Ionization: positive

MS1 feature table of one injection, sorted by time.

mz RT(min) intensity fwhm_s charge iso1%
377.293 16.34 7.6e1 8 - -
415.301 16.34 7.4e1 17 - -
589.530 16.34 7.3e1 6 - -
746.557 16.34 7.2e1 5 - -
656.264 16.34 3.5e1 2 - -
251.187 16.34 3.3e1 7 - -
358.262 16.34 3.2e1 6 - -
441.351 16.35 1.1e2 5 - -
925.627 16.35 1.1e2 8 - -
659.509 16.35 9.3e1 10 - -
926.615 16.35 8.0e1 7 - -
394.339 16.35 6.3e1 8 - -
574.425 16.35 6.0e1 4 - -
674.507 16.35 5.7e1 5 - -
704.674 16.35 4.9e1 5 - -
646.598 16.35 1.1e2 5 - -
466.409 16.35 1.1e2 5 - -
622.603 16.35 1.1e2 8 1 65
513.410 16.35 9.6e1 5 - -
597.486 16.35 7.7e1 4 - -
603.555 16.35 7.2e1 8 - -
489.331 16.35 6.9e1 7 - -
712.614 16.35 6.6e1 6 - -
467.422 16.35 6.5e1 3 - -
408.354 16.35 5.5e1 5 - -
890.656 16.35 5.2e1 9 - -
486.379 16.35 4.4e1 4 - -
877.640 16.36 1.0e2 9 - -
579.542 16.36 1.0e2 7 - -
540.543 16.36 9.2e1 4 - -
561.500 16.36 9.0e1 9 - -
519.455 16.36 8.9e1 3 - -
447.351 16.36 8.7e1 8 - -
605.565 16.36 8.5e1 6 - -
473.361 16.36 7.4e1 6 - -
921.673 16.36 6.6e1 9 - -
583.477 16.36 6.3e1 5 - -
488.392 16.36 6.3e1 9 - -
747.556 16.36 5.0e1 7 - -
486.391 16.36 4.9e1 7 - -
667.561 16.36 4.3e1 6 - -
639.663 16.36 3.1e1 4 - -
547.460 16.37 1.2e2 7 - -
598.516 16.37 9.1e1 10 - -
512.513 16.37 8.8e1 20 - -
493.436 16.37 8.5e1 9 - -
530.447 16.37 8.3e1 6 - -
617.563 16.37 7.3e1 10 - -
664.655 16.37 7.0e1 4 - -
411.353 16.37 6.9e1 24 - -
671.546 16.37 6.3e1 4 - -
878.659 16.37 4.5e1 4 - -
403.292 16.37 4.3e1 9 - -
413.362 16.37 3.6e1 4 - -
656.554 16.38 1.1e2 8 - -
335.275 16.38 1.1e2 6 - -
650.637 16.38 8.8e1 7 - -
674.645 16.38 7.0e1 10 - -
690.659 16.38 6.7e1 11 - -
498.501 16.38 6.3e1 3 - -
688.650 16.38 5.8e1 9 - -
448.370 16.38 5.3e1 4 - -
682.611 16.38 5.2e1 4 - -
526.528 16.39 8.3e1 16 - -
461.377 16.39 8.0e1 22 - -
429.315 16.39 7.3e1 23 - -
598.505 16.39 7.1e1 7 - -
658.611 16.39 5.0e1 3 - -
527.523 16.39 3.9e1 5 - -
215.127 16.39 3.8e1 21 - -
612.166 16.39 3.2e1 6 - -
487.374 16.40 9.8e1 12 - -
466.418 16.40 9.0e1 5 - -
515.415 16.40 7.7e1 10 - -
476.408 16.40 6.1e1 7 - -
577.402 16.40 5.7e1 4 - -
663.450 16.40 4.4e1 2 - -
365.285 16.40 4.2e1 9 - -
523.472 16.41 1.1e2 10 - -
501.392 16.41 8.1e1 2 - -
394.340 16.41 6.7e1 4 - -
498.493 16.41 6.0e1 8 - -
706.663 16.41 5.3e1 4 - -
751.513 16.41 5.2e1 9 - -
795.546 16.41 4.5e1 4 - -
434.353 16.41 3.7e1 3 - -
229.141 16.41 2.7e1 6 - -
543.436 16.41 1.0e2 18 - -
633.578 16.41 8.5e1 6 - -
676.654 16.41 7.7e1 5 - -
882.608 16.41 7.7e1 4 - -
450.389 16.41 7.4e1 8 - -
453.396 16.41 7.1e1 4 - -
516.427 16.41 6.5e1 9 - -
471.367 16.41 6.2e1 4 - -
436.376 16.41 6.2e1 14 - -
408.359 16.41 5.8e1 6 - -
673.517 16.41 4.9e1 7 - -
860.662 16.41 3.2e1 5 - -
582.574 16.42 1.2e2 6 - -
535.481 16.42 1.1e2 5 - -
581.564 16.42 1.0e2 19 - -
626.546 16.42 9.5e1 4 - -
640.546 16.42 9.0e1 12 - -
512.505 16.42 7.8e1 3 - -
561.506 16.42 7.7e1 5 - -
483.380 16.42 6.1e1 5 - -
846.635 16.42 5.8e1 6 1 75
853.557 16.42 5.7e1 8 - -
678.656 16.42 5.6e1 3 - -
336.302 16.42 5.3e1 5 - -
409.348 16.42 5.1e1 4 - -
186.986 16.42 3.8e1 5 - -
140.997 16.42 3.5e1 9 - -
434.366 16.42 3.3e1 5 - -
563.514 16.43 1.1e2 6 - -
465.398 16.43 9.6e1 7 - -
503.412 16.43 9.1e1 5 - -
513.400 16.43 8.6e1 4 - -
313.233 16.43 6.1e1 19 - -
556.564 16.43 4.3e1 4 - -
686.645 16.43 4.1e1 6 - -
143.961 16.43 4.0e1 4 - -
591.546 16.44 9.6e1 5 - -
630.587 16.44 8.9e1 7 - -
794.560 16.44 7.3e1 5 - -
735.404 16.44 5.2e1 4 - -
683.567 16.44 5.2e1 5 - -
630.468 16.44 5.0e1 6 - -
637.629 16.44 4.5e1 3 - -
102.093 16.44 4.2e1 5 - -
102.075 16.44 4.1e1 9 - -
182.193 16.44 3.4e1 5 - -
424.355 16.45 1.1e2 4 - -
544.463 16.45 8.8e1 10 - -
838.585 16.45 8.0e1 9 1 57
591.555 16.45 7.9e1 4 - -
730.452 16.45 7.5e1 3 - -
497.469 16.45 7.2e1 10 - -
490.410 16.45 7.2e1 2 - -
352.296 16.45 5.1e1 2 - -
474.386 16.45 4.5e1 7 - -
541.542 16.45 4.2e1 5 - -
804.610 16.45 3.1e1 3 - -
534.486 16.46 1.2e2 9 - -
634.603 16.46 1.2e2 16 - -
391.292 16.46 1.0e2 6 - -
466.409 16.46 1.0e2 14 - -
642.553 16.46 9.7e1 3 - -
506.454 16.46 9.5e1 31 - -
527.426 16.46 8.8e1 4 - -
473.360 16.46 8.4e1 7 - -
367.305 16.46 7.0e1 20 - -
476.399 16.46 6.3e1 4 - -
759.582 16.46 6.2e1 10 - -
660.474 16.46 6.2e1 8 - -
488.405 16.46 5.1e1 4 - -
486.381 16.46 5.0e1 4 - -
630.573 16.46 9.2e1 13 - -
479.419 16.46 9.0e1 6 - -
790.584 16.46 8.9e1 16 - -
437.371 16.46 8.3e1 21 - -
451.389 16.46 7.6e1 7 - -
415.302 16.46 7.1e1 4 - -
502.413 16.46 6.7e1 6 - -
525.401 16.46 6.1e1 4 - -
772.574 16.46 4.1e1 4 - -
142.101 16.46 3.5e1 16 - -
186.982 16.46 3.4e1 4 - -
565.526 16.47 1.1e2 5 - -
467.424 16.47 5.9e1 6 - -
766.507 16.47 4.5e1 5 - -
803.625 16.47 4.4e1 2 - -
761.567 16.47 4.1e1 4 - -
353.290 16.47 3.5e1 3 - -
554.542 16.48 1.1e2 5 1 37
537.496 16.48 1.1e2 6 - -
601.500 16.48 1.0e2 8 - -
366.312 16.48 9.2e1 9 - -
712.605 16.48 7.0e1 5 - -
674.633 16.48 7.0e1 7 1 65
706.499 16.48 6.5e1 6 - -
802.597 16.48 6.4e1 6 - -
291.252 16.48 5.9e1 4 - -
707.482 16.48 5.2e1 4 - -
717.548 16.48 5.1e1 7 - -
462.395 16.48 5.0e1 6 - -
816.626 16.48 4.0e1 3 - -
527.539 16.48 2.9e1 5 - -
602.540 16.49 1.1e2 10 - -
491.414 16.49 1.1e2 5 - -
642.542 16.49 1.0e2 2 - -
616.572 16.49 8.8e1 12 - -
499.390 16.49 7.8e1 11 - -
635.613 16.49 6.1e1 5 - -
421.345 16.49 5.6e1 4 - -
371.278 16.49 5.1e1 3 - -
389.279 16.49 4.3e1 11 - -
385.289 16.49 3.7e1 3 - -
714.558 16.50 9.0e1 5 1 66
